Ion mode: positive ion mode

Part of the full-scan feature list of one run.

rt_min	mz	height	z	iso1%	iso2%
5.64	419.315	1.7e6	-	-	-
5.64	201.008	1.6e6	1	10	-
5.64	447.347	1.2e6	-	-	-
5.64	158.974	1.1e6	-	-	-
5.69	298.017	1.0e6	-	-	-
5.74	145.590	1.1e6	-	-	-
5.74	218.044	1.0e6	-	-	-
5.79	141.959	1.4e6	-	-	-
5.79	221.043	1.3e6	1	23	-
5.79	184.986	1.2e6	-	-	-
5.90	408.175	3.9e7	-	-	-
5.90	145.589	1.4e6	-	-	-
5.90	136.061	1.2e6	-	-	-
5.95	406.168	4.6e6	-	-	-
5.95	460.082	2.5e6	2	35	-
5.95	274.114	8.9e5	-	-	-
6.00	408.175	7.8e7	1	0	5
6.00	407.171	3.2e7	1	3	5
6.00	461.086	7.3e6	1	21	5
6.00	274.115	4.7e6	-	-	-
6.00	204.090	3.4e6	-	-	-
6.00	460.083	2.8e6	2	31	-
6.00	136.061	2.5e6	-	-	-
6.00	223.564	2.3e6	-	-	-
6.00	416.093	2.0e6	-	-	-
6.00	204.087	1.6e6	-	-	-
6.00	198.104	1.4e6	-	-	-
6.00	203.588	1.4e6	2	18	-
6.00	145.588	1.3e6	-	-	-
6.00	215.576	1.0e6	-	-	-
6.00	461.590	1.0e6	-	-	-
6.00	135.726	9.9e5	-	-	-
6.06	199.108	1.6e7	-	-	-
6.06	216.134	1.3e7	-	-	-
6.06	461.086	7.7e6	1	20	5
6.06	215.131	4.5e6	1	17	-
6.06	198.104	4.5e6	1	21	-
6.06	432.133	1.5e6	-	-	-
6.06	208.550	1.1e6	-	-	-
6.06	197.101	9.6e5	-	-	-
6.06	231.049	8.4e5	-	-	-
6.11	407.171	3.2e7	-	-	-
6.11	419.316	1.9e6	-	-	-
6.11	223.564	8.3e5	-	-	-
6.16	220.039	1.8e7	-	-	-
6.16	199.107	3.6e6	-	-	-
6.16	461.088	2.2e6	-	-	-
6.16	349.147	2.0e6	-	-	-
6.21	216.134	3.0e6	-	-	-
6.26	255.970	1.4e6	-	-	-
6.26	145.585	1.3e6	-	-	-
6.32	145.586	1.4e6	-	-	-
6.32	447.347	1.2e6	-	-	-
6.32	187.081	9.7e5	-	-	-
6.37	184.986	1.2e6	-	-	-
6.37	202.016	9.4e5	-	-	-
6.42	238.050	1.7e6	-	-	-
6.42	201.008	1.6e6	-	-	-
6.42	145.585	1.4e6	-	-	-
6.47	419.316	1.5e6	1	32	-
6.47	145.583	1.4e6	-	-	-
6.47	141.959	1.1e6	-	-	-
6.47	158.974	1.1e6	-	-	-
6.58	235.181	2.3e7	1	17	-
6.58	117.590	1.2e6	-	-	-
6.58	447.347	1.1e6	-	-	-
6.58	158.973	8.4e5	-	-	-
6.63	238.050	1.9e6	-	-	-
6.63	184.986	1.2e6	-	-	-
6.68	218.024	6.1e6	-	-	-
6.68	236.184	1.3e6	-	-	-
6.68	177.034	1.1e6	-	-	-
6.68	187.082	1.1e6	-	-	-
6.68	218.044	8.6e5	-	-	-
6.74	419.316	1.8e6	-	-	-
6.74	141.959	1.1e6	-	-	-
6.74	298.017	1.0e6	-	-	-
6.79	221.043	1.2e6	-	-	-
6.79	235.181	1.1e6	-	-	-
6.84	255.970	1.3e6	-	-	-
6.84	447.347	1.2e6	-	-	-
6.89	145.582	1.3e6	-	-	-
6.95	576.248	1.1e7	-	-	-
6.95	574.241	2.0e6	-	-	-
6.95	342.043	1.0e6	-	-	-
7.00	220.039	1.2e7	-	-	-
7.00	306.582	2.4e6	-	-	-
7.00	307.601	1.4e6	-	-	-
7.00	521.099	1.2e6	-	-	-
7.00	145.580	1.1e6	-	-	-
7.10	145.580	1.4e6	-	-	-
7.21	221.043	1.5e6	-	-	-
7.21	141.959	1.2e6	-	-	-
7.26	218.024	6.3e6	-	-	-
7.26	419.316	1.5e6	-	-	-
7.26	255.970	1.3e6	-	-	-
7.26	187.082	1.1e6	-	-	-
7.26	298.017	8.9e5	-	-	-
7.36	145.578	1.3e6	-	-	-
7.36	145.579	1.0e6	-	-	-
7.52	145.577	1.4e6	-	-	-
7.52	184.986	1.3e6	-	-	-
7.57	419.316	1.8e6	-	-	-
7.57	255.970	1.4e6	-	-	-
7.57	145.577	1.1e6	-	-	-
7.63	201.008	1.4e6	1	15	-
7.63	221.043	1.3e6	-	-	-
7.63	238.049	1.2e6	-	-	-
7.73	447.347	1.5e6	-	-	-
7.78	145.575	1.4e6	-	-	-
7.84	272.181	1.1e6	-	-	-
7.89	220.039	1.9e7	1	6	1
7.89	200.000	8.5e5	-	-	-
7.89	189.097	8.3e5	-	-	-
7.94	201.008	2.4e6	-	-	-
7.94	238.050	1.5e6	-	-	-
8.04	218.024	8.0e6	-	-	-
8.10	145.573	1.0e6	-	-	-
8.15	302.138	3.3e7	-	-	-
8.20	151.069	1.4e6	-	-	-
8.20	300.131	1.3e6	-	-	-
8.25	145.573	1.2e6	-	-	-
8.25	218.044	9.8e5	-	-	-
8.31	255.970	1.1e6	-	-	-
8.36	145.572	1.3e6	-	-	-
8.41	202.078	8.5e5	-	-	-
8.46	218.024	5.7e6	-	-	-
8.46	419.316	1.5e6	-	-	-
8.46	447.347	1.1e6	-	-	-
8.57	145.572	1.1e6	-	-	-
8.62	220.039	1.4e7	-	-	-
8.67	309.176	4.1e7	-	-	-
8.67	218.024	4.8e6	-	-	-
8.67	307.169	3.3e6	-	-	-
8.67	154.588	1.8e6	-	-	-
8.67	201.008	1.3e6	-	-	-
8.78	238.050	1.2e6	-	-	-
8.78	1048.474	1.1e6	-	-	-
8.83	1048.224	1.3e6	-	-	-
8.83	202.078	8.7e5	-	-	-
8.88	141.959	1.3e6	-	-	-
8.88	221.043	1.2e6	-	-	-
8.88	1085.492	9.6e5	-	-	-
9.04	220.039	1.4e7	-	-	-
9.04	218.024	5.7e6	-	-	-
9.04	201.008	2.1e6	-	-	-
9.04	145.570	1.5e6	-	-	-
9.04	184.986	1.0e6	-	-	-
9.04	218.044	8.9e5	-	-	-
9.09	477.249	3.1e6	-	-	-
9.09	255.970	1.2e6	-	-	-
9.14	177.034	1.1e6	-	-	-
9.14	355.631	8.6e5	-	-	-
9.20	447.347	1.3e6	-	-	-
9.25	145.569	1.3e6	-	-	-
9.30	145.569	1.5e6	-	-	-
9.41	182.985	8.7e5	-	-	-
9.46	419.316	1.6e6	-	-	-
9.46	177.034	1.2e6	-	-	-
9.51	187.082	1.1e6	-	-	-
9.51	221.041	8.9e5	-	-	-
9.51	145.567	8.3e5	-	-	-
9.56	218.024	5.7e6	-	-	-
9.56	184.986	1.2e6	-	-	-
9.56	218.044	9.8e5	-	-	-
9.62	447.347	1.3e6	-	-	-
9.62	141.959	1.2e6	-	-	-
9.67	145.568	8.4e5	-	-	-
9.72	238.050	1.1e6	-	-	-
9.72	177.034	1.0e6	-	-	-
9.82	145.566	1.2e6	-	-	-
9.82	218.044	9.3e5	-	-	-
9.82	202.078	9.3e5	-	-	-
9.82	187.081	8.7e5	-	-	-
9.93	177.034	1.4e6	-	-	-
9.98	220.039	1.5e7	-	-	-
9.98	218.024	5.6e6	1	11	-
9.98	145.567	8.2e5	-	-	-
10.09	141.959	1.1e6	-	-	-
10.09	255.970	9.7e5	-	-	-
10.19	393.138	3.0e6	-	-	-
10.24	145.566	1.5e6	-	-	-
10.35	145.565	1.3e6	-	-	-
10.35	187.082	9.5e5	1	15	-
10.45	201.008	1.8e6	-	-	-
10.45	145.564	1.1e6	-	-	-
10.45	202.078	9.0e5	-	-	-
10.50	395.154	9.9e6	-	-	-
10.61	145.564	1.4e6	-	-	-
10.61	238.050	9.4e5	-	-	-
10.77	220.039	1.2e7	1	8	-
10.77	419.316	1.5e6	1	41	-
10.82	145.564	1.5e6	-	-	-
10.87	375.100	9.5e5	-	-	-
10.87	141.959	9.0e5	-	-	-
10.87	202.078	9.0e5	-	-	-
10.98	218.023	4.7e6	-	-	-
10.98	145.563	1.3e6	-	-	-
10.98	447.347	1.2e6	-	-	-
10.98	177.034	1.2e6	-	-	-
11.08	145.563	9.5e5	-	-	-
11.24	221.043	9.3e5	-	-	-
11.29	145.563	1.4e6	-	-	-
11.29	255.970	8.5e5	-	-	-
11.34	238.050	1.1e6	-	-	-
11.34	236.034	8.3e5	-	-	-
11.45	241.204	3.0e6	2	29	-
11.50	145.562	1.2e6	-	-	-
11.55	201.008	3.0e6	-	-	-
11.55	184.986	1.2e6	-	-	-
11.60	220.039	1.3e7	1	3	-
11.60	218.024	5.6e6	1	8	-
11.60	141.959	1.2e6	-	-	-
11.60	182.985	9.2e5	-	-	-
11.66	447.347	1.6e6	-	-	-
11.71	145.562	1.5e6	-	-	-
11.76	201.008	2.3e6	-	-	-
11.82	238.050	1.0e6	-	-	-
11.82	202.078	9.2e5	-	-	-
11.92	221.043	9.9e5	-	-	-
12.02	145.562	1.4e6	-	-	-
12.08	202.078	1.1e6	-	-	-
12.18	145.561	1.3e6	-	-	-
12.29	145.561	1.3e6	-	-	-
12.29	238.050	9.3e5	-	-	-
12.39	384.235	1.4e6	-	-	-
12.39	145.561	1.3e6	-	-	-
12.39	392.749	1.1e6	-	-	-
12.44	218.024	4.1e6	1	11	-
12.50	220.039	1.1e7	-	-	-
12.50	184.986	8.9e5	-	-	-
12.71	201.008	2.6e6	-	-	-
12.76	419.316	1.4e6	-	-	-
12.76	145.560	1.2e6	-	-	-
12.76	184.986	9.0e5	-	-	-
12.81	484.266	2.6e6	2	59	-
12.81	483.764	1.7e6	-	-	-
12.81	493.775	1.1e6	-	-	-
12.86	145.560	1.5e6	-	-	-
12.92	229.141	1.1e6	-	-	-
13.02	145.560	1.5e6	-	-	-
13.02	447.347	1.2e6	-	-	-
13.02	184.986	9.1e5	-	-	-
13.02	296.070	8.2e5	-	-	-
13.07	218.024	3.7e6	-	-	-
13.07	207.159	3.6e6	-	-	-
13.07	484.166	1.9e6	-	-	-
13.07	201.008	1.8e6	-	-	-
13.23	145.559	1.4e6	-	-	-
13.28	202.078	9.6e5	-	-	-
13.33	220.039	1.2e7	1	8	-
13.33	218.024	5.4e6	1	10	-
13.33	201.008	2.7e6	1	8	-
13.33	419.316	1.5e6	1	35	-
13.33	184.986	1.2e6	-	-	-
13.33	296.070	1.1e6	-	-	-
13.33	177.034	1.0e6	-	-	-
13.33	238.050	9.0e5	-	-	-
13.33	309.227	8.6e5	-	-	-
13.54	145.559	1.4e6	-	-	-
13.65	201.008	2.3e6	-	-	-
13.65	145.559	1.4e6	-	-	-
13.75	141.959	1.0e6	-	-	-
13.75	218.024	9.1e5	-	-	-
13.81	218.024	4.1e6	-	-	-
13.96	220.039	9.5e6	1	10	-
14.02	447.347	1.3e6	-	-	-
14.02	145.559	1.2e6	-	-	-
14.07	145.559	1.2e6	-	-	-
14.12	145.560	9.6e5	-	-	-
14.17	145.559	1.0e6	-	-	-
14.22	419.316	1.4e6	-	-	-
14.28	201.008	2.0e6	-	-	-
14.28	145.560	9.9e5	-	-	-
14.38	145.559	1.3e6	-	-	-
14.38	184.986	1.0e6	-	-	-
14.43	192.032	8.4e5	-	-	-
14.49	145.559	1.4e6	-	-	-
14.49	141.959	1.3e6	-	-	-
14.59	145.559	1.4e6	-	-	-
14.64	218.024	5.1e6	-	-	-
14.64	201.008	3.4e6	1	9	-
14.64	419.316	1.5e6	-	-	-
14.64	218.044	9.8e5	-	-	-
14.64	182.985	9.5e5	-	-	-
14.64	177.034	9.2e5	-	-	-
14.64	221.043	9.1e5	-	-	-
14.80	145.559	1.2e6	-	-	-
14.80	184.986	9.3e5	-	-	-
14.91	220.039	9.4e6	1	8	-
14.91	202.078	1.2e6	-	-	-
14.96	419.316	1.4e6	-	-	-
14.96	145.560	1.0e6	-	-	-
15.06	145.560	1.3e6	-	-	-
15.11	220.039	9.0e6	-	-	-
15.11	145.560	1.2e6	-	-	-
15.17	218.024	4.2e6	-	-	-
15.17	419.316	1.2e6	-	-	-
15.22	201.008	2.9e6	-	-	-
15.22	238.050	8.6e5	-	-	-
15.43	218.024	4.2e6	-	-	-
15.43	201.008	3.2e6	-	-	-
15.48	221.043	8.4e5	-	-	-
15.53	419.316	1.3e6	-	-	-
15.59	171.060	1.4e6	-	-	-
15.69	145.560	1.0e6	-	-	-
15.69	145.560	1.0e6	-	-	-
15.74	163.039	1.0e6	-	-	-
15.80	173.076	5.2e6	-	-	-
15.80	222.965	2.4e6	-	-	-
15.80	419.316	1.6e6	-	-	-
15.80	172.073	1.1e6	-	-	-
15.80	173.074	9.7e5	-	-	-
15.80	224.965	8.5e5	-	-	-
15.85	222.965	1.8e6	-	-	-
15.85	145.559	1.5e6	-	-	-
15.85	173.076	1.3e6	-	-	-
15.90	141.959	1.1e6	-	-	-
16.00	202.078	1.5e6	1	23	-
16.06	447.347	1.2e6	-	-	-
16.21	220.039	9.6e6	1	8	-
16.21	419.316	1.6e6	-	-	-
16.21	184.986	9.3e5	-	-	-
16.37	201.008	3.6e6	-	-	-
16.42	218.024	3.8e6	-	-	-
16.42	145.559	1.5e6	-	-	-
16.42	288.290	1.4e6	-	-	-
16.48	170.033	9.3e5	-	-	-
16.48	219.019	9.2e5	-	-	-
16.58	145.560	1.2e6	-	-	-
16.63	145.559	1.4e6	-	-	-
16.63	447.347	1.2e6	-	-	-
16.63	141.958	9.8e5	-	-	-
16.84	220.039	8.5e6	-	-	-
16.84	419.315	1.4e6	-	-	-
16.84	145.559	1.3e6	-	-	-
16.95	145.559	1.2e6	-	-	-
17.05	220.039	9.8e6	1	9	-
17.05	218.024	4.5e6	-	-	-
17.16	182.985	8.9e5	-	-	-
17.58	220.039	8.4e6	-	-	-
17.58	218.024	3.7e6	1	9	-
17.68	219.019	9.7e5	-	-	-
17.78	362.327	3.0e6	-	-	-
17.89	220.039	7.9e6	-	-	-
17.89	202.078	1.3e6	-	-	-
17.94	201.008	3.1e6	1	9	-
17.99	220.039	9.1e6	-	-	-
17.99	145.557	1.2e6	-	-	-
17.99	447.347	1.1e6	-	-	-
17.99	141.959	1.0e6	-	-	-
18.05	219.019	9.1e5	-	-	-
18.10	145.558	1.5e6	-	-	-
18.15	228.196	1.0e6	-	-	-
18.20	145.558	1.3e6	-	-	-
18.26	145.557	1.3e6	-	-	-
18.31	219.019	1.1e6	-	-	-
18.36	182.985	8.6e5	-	-	-
18.41	145.557	1.5e6	-	-	-
18.46	373.064	9.3e5	-	-	-
18.46	158.027	8.7e5	-	-	-
18.52	214.090	1.2e7	-	-	-
18.52	214.089	3.5e6	-	-	-
18.52	184.540	1.5e6	-	-	-
18.52	145.557	9.6e5	-	-	-
18.52	145.557	8.4e5	-	-	-
18.57	202.078	1.3e6	1	23	-
18.57	184.986	1.0e6	-	-	-
18.57	252.973	8.3e5	-	-	-
18.62	214.090	3.3e6	-	-	-
18.62	219.019	1.1e6	-	-	-
18.62	145.558	1.1e6	-	-	-
18.67	220.039	9.6e6	-	-	-
18.67	218.024	3.6e6	1	9	-
18.67	238.050	8.4e5	-	-	-
18.83	145.557	1.5e6	-	-	-
18.83	141.959	1.2e6	-	-	-
18.83	447.347	1.0e6	-	-	-
18.88	220.039	7.1e6	-	-	-
18.94	419.316	1.5e6	-	-	-
18.94	184.986	9.1e5	-	-	-
18.99	145.557	1.2e6	-	-	-
19.09	201.008	3.1e6	1	10	-
19.09	145.557	1.2e6	-	-	-
19.20	214.090	8.4e5	-	-	-
19.25	220.039	7.6e6	-	-	-
19.25	419.316	1.6e6	-	-	-
19.30	218.024	4.2e6	1	7	-
19.30	201.008	3.7e6	1	12	-
19.30	447.347	1.4e6	1	37	-
19.30	141.959	1.1e6	-	-	-
19.30	238.050	9.1e5	-	-	-
19.35	145.557	1.2e6	-	-	-
19.35	177.055	1.0e6	-	-	-
19.46	145.557	1.5e6	-	-	-
19.51	218.023	3.4e6	-	-	-
19.62	201.008	3.3e6	-	-	-
19.77	145.557	1.0e6	-	-	-
19.83	220.039	7.6e6	-	-	-
19.83	201.008	3.1e6	-	-	-
